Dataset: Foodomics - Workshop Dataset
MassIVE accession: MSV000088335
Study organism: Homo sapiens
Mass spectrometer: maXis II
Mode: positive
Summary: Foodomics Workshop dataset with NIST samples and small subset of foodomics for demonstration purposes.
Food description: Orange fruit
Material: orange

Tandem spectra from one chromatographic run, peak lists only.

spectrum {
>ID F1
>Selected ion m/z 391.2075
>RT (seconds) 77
|mass|Height [%]|
|-----|-----|
|109.0320|5|
|164.1071|6|
|198.1109|11|
|212.1292|20|
|216.1231|56|
|230.1385|100|
|231.1686|7|
|248.1519|10|
|307.1648|23|
|308.1700|8|
|309.1815|20|
|339.1891|8|
|355.1856|15|
|356.1874|5|
|357.2047|11|
|373.2070|8|
}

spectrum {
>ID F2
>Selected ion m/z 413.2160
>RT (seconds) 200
|mass|Height [%]|
|-----|-----|
|231.0795|5|
|233.1521|5|
|411.2106|17|
|413.2164|100|
}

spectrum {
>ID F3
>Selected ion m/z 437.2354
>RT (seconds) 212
|mass|Height [%]|
|-----|-----|
|230.1384|4|
|239.0882|37|
|273.0648|4|
|437.2339|100|
}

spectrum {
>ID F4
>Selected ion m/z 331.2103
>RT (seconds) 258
|mass|Height [%]|
|-----|-----|
|105.0335|4|
|149.0621|30|
|150.0620|6|
|329.1952|12|
|331.2102|100|
}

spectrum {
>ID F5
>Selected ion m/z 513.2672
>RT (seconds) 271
|mass|Height [%]|
|-----|-----|
|495.2540|5|
|511.2526|6|
|511.3068|4|
|513.2711|100|
}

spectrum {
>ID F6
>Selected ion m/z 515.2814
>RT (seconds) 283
|mass|Height [%]|
|-----|-----|
|149.0630|4|
|353.2385|6|
|495.2641|7|
|497.2641|6|
|513.2643|37|
|515.2827|100|
}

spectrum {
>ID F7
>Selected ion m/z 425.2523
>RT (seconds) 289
|mass|Height [%]|
|-----|-----|
|95.0861|4|
|116.0727|5|
|423.2333|16|
|425.2523|100|
}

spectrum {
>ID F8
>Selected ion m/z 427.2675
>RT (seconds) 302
|mass|Height [%]|
|-----|-----|
|116.0693|3|
|367.1850|3|
|385.1895|3|
|425.2542|10|
|427.2680|100|
}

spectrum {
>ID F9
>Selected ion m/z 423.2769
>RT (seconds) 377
|mass|Height [%]|
|-----|-----|
|107.0889|100|
}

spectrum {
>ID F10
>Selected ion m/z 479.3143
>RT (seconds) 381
|mass|Height [%]|
|-----|-----|
|193.1604|6|
|317.2019|3|
|477.3010|5|
|479.3193|100|
}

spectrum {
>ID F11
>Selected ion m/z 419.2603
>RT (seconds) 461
|mass|Height [%]|
|-----|-----|
|107.0884|25|
|135.1151|25|
|145.1000|28|
|155.0117|100|
}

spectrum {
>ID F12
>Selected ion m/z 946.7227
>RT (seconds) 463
|mass|Height [%]|
|-----|-----|
|201.1662|4|
|203.1801|3|
|205.1557|3|
|207.1769|14|
|221.1932|4|
|247.1701|14|
|301.2130|3|
|409.3525|5|
|427.3588|97|
|428.3635|35|
|429.3669|5|
|437.3415|14|
|455.3552|14|
|456.3575|4|
|473.3643|100|
|474.3694|25|
|475.3739|7|
|479.3117|7|
}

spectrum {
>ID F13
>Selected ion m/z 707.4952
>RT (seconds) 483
|mass|Height [%]|
|-----|-----|
|704.4814|2|
|705.4833|3|
|707.4938|100|
}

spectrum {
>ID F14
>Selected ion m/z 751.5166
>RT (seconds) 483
|mass|Height [%]|
|-----|-----|
|149.0020|2|
|205.1088|3|
|247.2098|2|
|291.2365|3|
|493.3876|3|
|748.4996|2|
|751.5164|100|
}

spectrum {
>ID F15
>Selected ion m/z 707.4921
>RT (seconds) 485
|mass|Height [%]|
|-----|-----|
|704.4876|4|
|707.4933|100|
}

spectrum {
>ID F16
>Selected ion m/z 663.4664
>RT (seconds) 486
|mass|Height [%]|
|-----|-----|
|203.0534|4|
|291.2283|3|
|480.3571|6|
|481.3265|4|
|622.0286|14|
|663.4688|100|
}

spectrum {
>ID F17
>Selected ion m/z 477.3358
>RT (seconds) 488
|mass|Height [%]|
|-----|-----|
|191.1833|5|
|477.3355|100|
}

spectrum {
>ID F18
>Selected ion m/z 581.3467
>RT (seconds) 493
|mass|Height [%]|
|-----|-----|
|83.0898|5|
|85.1052|6|
|97.0993|7|
|125.0991|18|
|153.0957|17|
|155.0135|9|
|171.1022|7|
|173.0219|6|
|189.1157|20|
|190.1236|8|
|227.1280|29|
|239.2376|7|
|245.1440|7|
|313.2705|14|
|465.3580|9|
|481.3884|5|
|483.3692|100|
|484.3748|15|
|579.3598|19|
}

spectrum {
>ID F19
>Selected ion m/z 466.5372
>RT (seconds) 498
|mass|Height [%]|
|-----|-----|
|225.0449|6|
|226.0480|3|
|299.0620|7|
|300.0620|4|
|301.0630|2|
|466.5364|100|
}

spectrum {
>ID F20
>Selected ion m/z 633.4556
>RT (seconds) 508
|mass|Height [%]|
|-----|-----|
|631.4404|2|
|633.4564|100|
}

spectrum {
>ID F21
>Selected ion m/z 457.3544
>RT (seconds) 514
|mass|Height [%]|
|-----|-----|
|121.1028|3|
|149.1323|5|
|175.1508|4|
|193.1586|5|
|215.1444|5|
|421.3493|16|
|422.3520|8|
|437.3501|6|
|439.3672|9|
|440.3676|4|
|455.3527|32|
|457.3512|100|
}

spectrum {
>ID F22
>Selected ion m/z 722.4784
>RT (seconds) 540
|mass|Height [%]|
|-----|-----|
|109.1028|4|
|123.1169|4|
|135.1155|5|
|148.9986|24|
|155.0110|6|
|183.0459|8|
|263.2365|11|
|313.2801|9|
|337.2733|17|
|467.3749|23|
|507.4091|6|
|573.4939|11|
|574.4943|4|
|595.4791|13|
|596.4731|8|
|597.4879|9|
|598.4911|5|
|599.5045|100|
|600.5049|26|
|605.4854|5|
|623.4939|5|
|722.4824|7|
}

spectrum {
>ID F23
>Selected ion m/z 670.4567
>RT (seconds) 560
|mass|Height [%]|
|-----|-----|
|165.1669|4|
|263.2404|5|
|502.3221|4|
|575.5052|29|
|576.5089|6|
|621.4105|4|
|667.4084|11|
|668.4570|5|
|670.4581|100|
}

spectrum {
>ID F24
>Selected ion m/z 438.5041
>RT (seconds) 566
|mass|Height [%]|
|-----|-----|
|95.0885|1|
|121.1030|1|
|133.1037|1|
|135.1171|1|
|149.0954|1|
|175.1455|1|
|186.2249|1|
|191.1807|1|
|203.1832|1|
|214.2579|1|
|235.1686|1|
|261.2206|1|
|287.2404|2|
|423.3572|1|
|438.5052|100|
}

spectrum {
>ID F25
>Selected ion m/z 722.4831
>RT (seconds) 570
|mass|Height [%]|
|-----|-----|
|109.1007|5|
|135.1180|5|
|147.1189|4|
|148.9977|38|
|183.0420|6|
|263.2383|5|
|337.2773|14|
|339.2902|5|
|465.2439|6|
|573.4913|14|
|574.4937|4|
|576.5027|6|
|577.5131|9|
|578.5195|13|
|595.4728|27|
|596.4744|9|
|597.4932|11|
|599.5032|100|
|600.5098|21|
|601.5169|4|
|623.4960|4|
|722.4847|11|
}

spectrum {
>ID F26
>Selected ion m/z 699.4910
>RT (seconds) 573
|mass|Height [%]|
|-----|-----|
|93.0727|3|
|95.0874|5|
|107.0855|4|
|109.1016|8|
|121.1032|4|
|135.1195|5|
|147.1192|4|
|183.0431|12|
|239.2369|6|
|243.2096|3|
|261.2204|7|
|313.2741|12|
|317.2505|3|
|335.2585|6|
|573.4890|100|
|574.4917|41|
|575.4901|10|
|576.5002|3|
|599.5056|6|
|600.5112|4|
|601.5068|4|
}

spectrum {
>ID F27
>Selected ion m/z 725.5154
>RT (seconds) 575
|mass|Height [%]|
|-----|-----|
|148.9992|7|
|263.2354|4|
|337.2745|7|
|597.4869|5|
|599.5062|43|
|600.5104|20|
|601.5124|5|
|722.4851|3|
|723.6035|100|
}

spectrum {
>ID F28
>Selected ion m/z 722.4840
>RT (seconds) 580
|mass|Height [%]|
|-----|-----|
|121.1001|5|
|123.1195|4|
|147.1160|4|
|148.9985|29|
|183.0444|8|
|239.2426|4|
|245.2271|4|
|261.2213|4|
|263.2382|12|
|337.2775|13|
|465.2400|5|
|573.4908|14|
|574.4906|5|
|578.5159|9|
|595.4699|21|
|596.4766|8|
|597.4876|12|
|598.4904|4|
|599.5039|100|
|600.5092|26|
|601.5142|4|
|722.4821|15|
}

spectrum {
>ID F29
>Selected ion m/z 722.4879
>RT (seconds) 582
|mass|Height [%]|
|-----|-----|
|123.1187|5|
|135.1174|3|
|148.9992|31|
|149.1366|4|
|167.0082|4|
|183.0422|5|
|184.0758|3|
|263.2382|10|
|337.2728|12|
|443.2557|3|
|573.4902|13|
|574.5034|4|
|576.5095|3|
|577.5074|4|
|578.5112|9|
|595.4692|23|
|596.4724|14|
|597.4861|12|
|599.5049|100|
|600.5074|30|
|601.5135|6|
|722.4835|14|
}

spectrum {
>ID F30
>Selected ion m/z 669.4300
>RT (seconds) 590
|mass|Height [%]|
|-----|-----|
|239.2387|7|
|337.2696|6|
|573.4280|4|
|573.4883|14|
|575.5037|50|
|576.5073|14|
|622.0222|4|
|646.4282|6|
|647.4302|4|
|667.4080|16|
|669.4302|100|
}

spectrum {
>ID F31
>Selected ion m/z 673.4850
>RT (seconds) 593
|mass|Height [%]|
|-----|-----|
|95.0880|6|
|109.1024|8|
|123.1201|5|
|155.0100|15|
|239.2363|16|
|263.2378|8|
|313.2756|10|
|393.2495|6|
|547.4841|5|
|573.4798|16|
|574.4927|5|
|575.5060|100|
|576.5058|47|
|577.5171|14|
|669.9243|11|
|670.4335|15|
|671.6042|5|
}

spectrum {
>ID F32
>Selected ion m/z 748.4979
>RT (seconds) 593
|mass|Height [%]|
|-----|-----|
|95.0869|5|
|148.9978|76|
|167.0099|7|
|184.0426|5|
|184.0739|100|
|185.0782|12|
|439.2199|5|
|467.2535|12|
|505.3389|5|
|575.5026|7|
|576.5098|8|
|599.5045|26|
|600.5002|6|
|603.5305|8|
|604.5304|15|
|621.4891|56|
|622.4916|22|
|623.4865|6|
|745.4751|7|
|745.5568|13|
|746.8516|6|
|748.4977|26|
}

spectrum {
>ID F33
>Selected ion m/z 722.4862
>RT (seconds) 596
|mass|Height [%]|
|-----|-----|
|81.0712|4|
|95.0877|4|
|109.1030|7|
|123.1177|4|
|137.1345|4|
|148.9988|32|
|175.1495|5|
|183.0429|4|
|245.2288|4|
|263.2378|9|
|337.2747|13|
|573.4894|8|
|578.5174|4|
|595.4705|22|
|596.4741|8|
|597.4857|5|
|599.5042|100|
|600.5065|26|
|601.5181|4|
|621.4857|5|
|719.4630|4|
|722.4812|12|
}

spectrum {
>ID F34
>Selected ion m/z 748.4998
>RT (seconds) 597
|mass|Height [%]|
|-----|-----|
|148.9982|95|
|167.0091|14|
|184.0744|100|
|185.0800|15|
|263.2392|7|
|331.2076|8|
|389.2516|17|
|447.2921|17|
|467.2490|8|
|505.3369|15|
|563.3734|11|
|599.5055|34|
|600.5036|13|
|604.5421|14|
|621.4236|9|
|621.4868|77|
|622.4958|26|
|679.4641|8|
|709.3754|9|
|737.4962|11|
|745.5596|13|
|748.5002|44|
}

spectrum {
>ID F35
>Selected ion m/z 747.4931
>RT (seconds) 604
|mass|Height [%]|
|-----|-----|
|121.1049|4|
|123.1205|5|
|135.1179|4|
|148.9982|74|
|167.0079|7|
|184.0744|100|
|185.0786|4|
|263.2371|6|
|467.2533|10|
|575.5008|6|
|599.5065|24|
|600.5059|7|
|601.5198|5|
|602.5207|10|
|603.5297|12|
|604.5319|7|
|621.4868|45|
|622.4904|22|
|623.4962|7|
|744.5574|7|
|745.4766|4|
|747.4935|62|
}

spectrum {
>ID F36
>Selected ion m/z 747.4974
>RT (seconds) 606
|mass|Height [%]|
|-----|-----|
|121.1007|5|
|148.9977|86|
|184.0752|100|
|185.0714|5|
|263.2324|5|
|467.2567|10|
|575.5048|12|
|599.5040|29|
|600.5074|13|
|601.5131|7|
|602.5174|6|
|603.5309|20|
|604.5383|7|
|621.4857|73|
|622.4924|27|
|623.4930|6|
|639.5007|6|
|744.4541|5|
|744.5562|11|
|745.4833|8|
|745.5622|6|
|747.4942|93|
}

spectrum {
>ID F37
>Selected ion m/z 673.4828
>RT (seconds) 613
|mass|Height [%]|
|-----|-----|
|109.1028|8|
|123.1199|9|
|155.0108|13|
|239.2357|11|
|263.2403|7|
|313.2740|9|
|319.2613|5|
|335.2550|5|
|337.2779|8|
|547.4794|5|
|573.4922|25|
|574.4988|18|
|575.5036|100|
|576.5082|41|
|577.5160|15|
|669.9299|4|
}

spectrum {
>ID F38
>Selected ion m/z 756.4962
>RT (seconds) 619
|mass|Height [%]|
|-----|-----|
|184.0737|95|
|185.0782|7|
|573.4924|11|
|574.4874|4|
|575.5006|3|
|591.3884|4|
|599.5065|4|
|615.5346|3|
|733.9833|4|
|756.4928|100|
}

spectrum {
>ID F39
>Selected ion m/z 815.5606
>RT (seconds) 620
|mass|Height [%]|
|-----|-----|
|117.0917|2|
|157.1030|2|
|284.8206|2|
|337.1053|6|
|573.4858|2|
|621.4083|2|
|671.6035|2|
|687.6318|2|
|815.5615|100|
}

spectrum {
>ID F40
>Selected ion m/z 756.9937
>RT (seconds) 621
|mass|Height [%]|
|-----|-----|
|184.0743|100|
|573.4896|8|
|575.5013|4|
|615.5374|5|
|733.4897|4|
|755.4603|10|
|756.9927|49|
}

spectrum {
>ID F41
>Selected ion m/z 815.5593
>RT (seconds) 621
|mass|Height [%]|
|-----|-----|
|117.0923|2|
|273.1921|2|
|337.1101|2|
|338.1078|1|
|505.3263|2|
|563.3774|2|
|575.5089|1|
|737.5170|2|
|795.5499|2|
|813.4631|2|
|815.5609|100|
}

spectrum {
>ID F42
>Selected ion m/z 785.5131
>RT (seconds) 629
|mass|Height [%]|
|-----|-----|
|184.0746|100|
|185.0781|5|
|599.5067|7|
|600.5100|4|
|782.5713|9|
|783.5762|6|
|785.5142|56|
}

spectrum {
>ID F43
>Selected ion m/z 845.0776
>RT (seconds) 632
|mass|Height [%]|
|-----|-----|
|117.0930|2|
|175.1254|2|
|389.2517|4|
|505.3305|3|
|599.5065|4|
|619.5281|2|
|621.4176|2|
|659.6043|5|
|660.6159|3|
|679.4734|2|
|843.3892|5|
|843.5765|11|
|845.0835|100|
}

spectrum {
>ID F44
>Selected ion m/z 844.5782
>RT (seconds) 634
|mass|Height [%]|
|-----|-----|
|233.1738|2|
|389.2512|2|
|390.2474|1|
|447.2950|3|
|465.2390|1|
|505.3349|2|
|563.3686|2|
|575.4991|2|
|599.5048|2|
|621.4297|2|
|659.5992|2|
|679.4566|2|
|795.5547|1|
|842.5672|1|
|844.5824|100|
}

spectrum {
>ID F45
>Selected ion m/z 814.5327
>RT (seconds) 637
|mass|Height [%]|
|-----|-----|
|87.0441|3|
|157.1208|1|
|200.1238|2|
|533.3331|2|
|591.3754|2|
|649.4139|3|
|707.4445|1|
|766.5001|2|
|791.5314|2|
|792.5402|2|
|812.0444|2|
|814.5355|100|
}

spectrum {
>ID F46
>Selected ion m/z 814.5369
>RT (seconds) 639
|mass|Height [%]|
|-----|-----|
|87.0456|3|
|261.1736|2|
|341.1988|2|
|417.2447|3|
|475.2923|2|
|533.3269|3|
|534.3309|1|
|591.3747|2|
|649.4214|4|
|791.5367|3|
|792.0231|3|
|812.0524|1|
|814.5356|100|
}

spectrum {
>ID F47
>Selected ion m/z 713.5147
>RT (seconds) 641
|mass|Height [%]|
|-----|-----|
|83.0890|5|
|95.0873|6|
|107.0867|4|
|109.1027|8|
|137.1302|5|
|161.1296|5|
|183.0420|8|
|203.0545|4|
|253.2491|4|
|261.2235|5|
|263.2382|6|
|277.2076|4|
|327.2950|11|
|335.2643|4|
|573.4935|12|
|575.5049|30|
|576.5024|8|
|587.5062|100|
|588.5081|53|
|589.5078|8|
|710.4815|6|
|711.4360|36|
}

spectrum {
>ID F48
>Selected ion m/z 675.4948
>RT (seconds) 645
|mass|Height [%]|
|-----|-----|
|109.1021|6|
|123.1192|3|
|155.0098|4|
|183.0433|4|
|219.2137|3|
|237.2210|4|
|239.2383|11|
|311.2589|3|
|313.2793|5|
|314.2755|3|
|549.4877|100|
|550.4940|37|
|551.4984|5|
|575.5016|10|
|576.5114|4|
|577.5117|3|
}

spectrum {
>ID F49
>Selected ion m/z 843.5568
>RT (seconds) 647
|mass|Height [%]|
|-----|-----|
|87.0463|2|
|124.0856|2|
|157.1237|1|
|203.1245|2|
|270.9023|2|
|417.2408|1|
|475.2849|3|
|524.2197|2|
|533.3332|5|
|575.5016|2|
|576.4997|1|
|591.3739|2|
|592.3622|1|
|597.4863|1|
|649.4128|2|
|650.4185|2|
|707.4575|3|
|765.4991|2|
|766.5018|1|
|820.5529|2|
|823.5071|1|
|843.5544|100|
}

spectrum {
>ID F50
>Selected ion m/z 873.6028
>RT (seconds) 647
|mass|Height [%]|
|-----|-----|
|117.0954|2|
|184.0734|1|
|389.2508|3|
|447.2988|3|
|505.3308|2|
|563.3809|2|
|575.5091|2|
|576.5127|2|
|619.4103|1|
|621.4280|2|
|795.5510|1|
|873.6021|100|
}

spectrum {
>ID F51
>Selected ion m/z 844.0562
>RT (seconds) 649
|mass|Height [%]|
|-----|-----|
|87.0454|3|
|117.0914|1|
|157.1210|2|
|337.1661|2|
|417.2482|2|
|475.2863|4|
|533.3353|3|
|575.5042|4|
|576.5109|2|
|591.3730|2|
|597.4849|3|
|649.4112|2|
|707.4485|3|
|743.4631|1|
|765.4953|2|
|766.4923|2|
|796.4304|2|
|820.5593|2|
|821.0499|2|
|823.5296|1|
|841.5763|2|
|844.0583|100|
}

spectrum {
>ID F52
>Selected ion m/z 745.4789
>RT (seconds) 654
|mass|Height [%]|
|-----|-----|
|95.0862|6|
|121.0996|5|
|148.9972|38|
|183.0440|14|
|263.2362|5|
|301.2079|6|
|313.2750|12|
|337.2768|8|
|467.2492|9|
|575.5036|100|
|576.5076|43|
|577.5145|10|
|597.4925|6|
|599.5016|14|
|600.5101|10|
|601.5214|8|
|602.5314|4|
|619.4738|9|
|620.4808|8|
|621.4885|18|
|622.4927|5|
|745.4763|73|
}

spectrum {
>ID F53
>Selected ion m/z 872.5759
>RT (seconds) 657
|mass|Height [%]|
|-----|-----|
|87.0455|3|
|157.1220|3|
|158.1201|1|
|200.1259|2|
|203.1247|1|
|229.1450|1|
|359.2012|2|
|417.2492|3|
|475.2975|4|
|533.3348|3|
|575.5035|2|
|576.4999|1|
|592.3700|1|
|649.4081|4|
|650.4124|2|
|707.4377|2|
|765.4959|3|
|824.5287|2|
|849.5721|1|
|870.1111|2|
|870.6104|1|
|872.5753|100|
}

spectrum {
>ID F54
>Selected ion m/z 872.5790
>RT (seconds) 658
|mass|Height [%]|
|-----|-----|
|87.0460|2|
|99.0810|2|
|117.0934|1|
|200.1234|2|
|229.1437|2|
|258.1661|1|
|417.2472|3|
|475.2867|4|
|476.2907|1|
|533.3282|3|
|575.5060|2|
|591.3680|3|
|649.4197|3|
|650.4130|1|
|707.4531|3|
|765.5032|2|
|823.5342|2|
|849.5680|3|
|850.0890|2|
|870.0939|1|
|870.5956|1|
|872.5782|100|
}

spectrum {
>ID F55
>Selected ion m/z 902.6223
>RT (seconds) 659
|mass|Height [%]|
|-----|-----|
|157.1191|2|
|175.1335|2|
|186.1272|3|
|447.2846|2|
|505.3403|2|
|563.3683|3|
|621.4196|3|
|679.4712|3|
|737.5099|3|
|902.6249|100|
}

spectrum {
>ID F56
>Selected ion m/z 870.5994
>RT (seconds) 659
|mass|Height [%]|
|-----|-----|
|87.0456|64|
|166.1008|63|
|167.0946|44|
|197.1117|39|
|200.1186|51|
|203.1261|75|
|261.1702|40|
|417.2439|72|
|475.2922|65|
|533.3313|82|
|575.5105|59|
|576.5080|44|
|591.3754|63|
|592.3797|66|
|649.4100|91|
|707.4532|75|
|765.5004|49|
|766.5053|42|
|823.5436|75|
|824.5434|55|
|849.5703|62|
|870.6051|100|
}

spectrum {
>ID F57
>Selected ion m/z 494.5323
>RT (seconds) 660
|mass|Height [%]|
|-----|-----|
|85.1046|2|
|184.0719|2|
|242.2502|5|
|242.2840|2|
|270.2825|3|
|284.2947|2|
|318.7960|2|
|336.8022|3|
|354.8151|2|
|381.7976|2|
|491.3001|2|
|492.3088|3|
|492.5496|6|
|494.5311|100|
}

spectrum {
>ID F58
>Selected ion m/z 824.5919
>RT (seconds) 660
|mass|Height [%]|
|-----|-----|
|123.0953|5|
|123.1158|5|
|124.0878|74|
|125.0831|28|
|126.0662|5|
|126.0862|3|
|239.2368|5|
|263.2386|6|
|286.9431|3|
|443.2482|11|
|467.2536|3|
|527.1840|3|
|549.1521|3|
|573.4891|4|
|574.4830|3|
|575.4095|4|
|575.5059|100|
|576.5028|35|
|577.5090|13|
|805.4055|4|
}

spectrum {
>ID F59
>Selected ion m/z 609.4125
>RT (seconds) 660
|mass|Height [%]|
|-----|-----|
|608.7312|6|
|609.4111|100|
|609.7471|97|
}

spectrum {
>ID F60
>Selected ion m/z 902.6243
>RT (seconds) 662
|mass|Height [%]|
|-----|-----|
|273.1901|2|
|389.2579|2|
|505.3434|2|
|575.5027|3|
|621.4256|4|
|679.4619|3|
|737.5087|3|
|745.4688|3|
|902.6220|100|
}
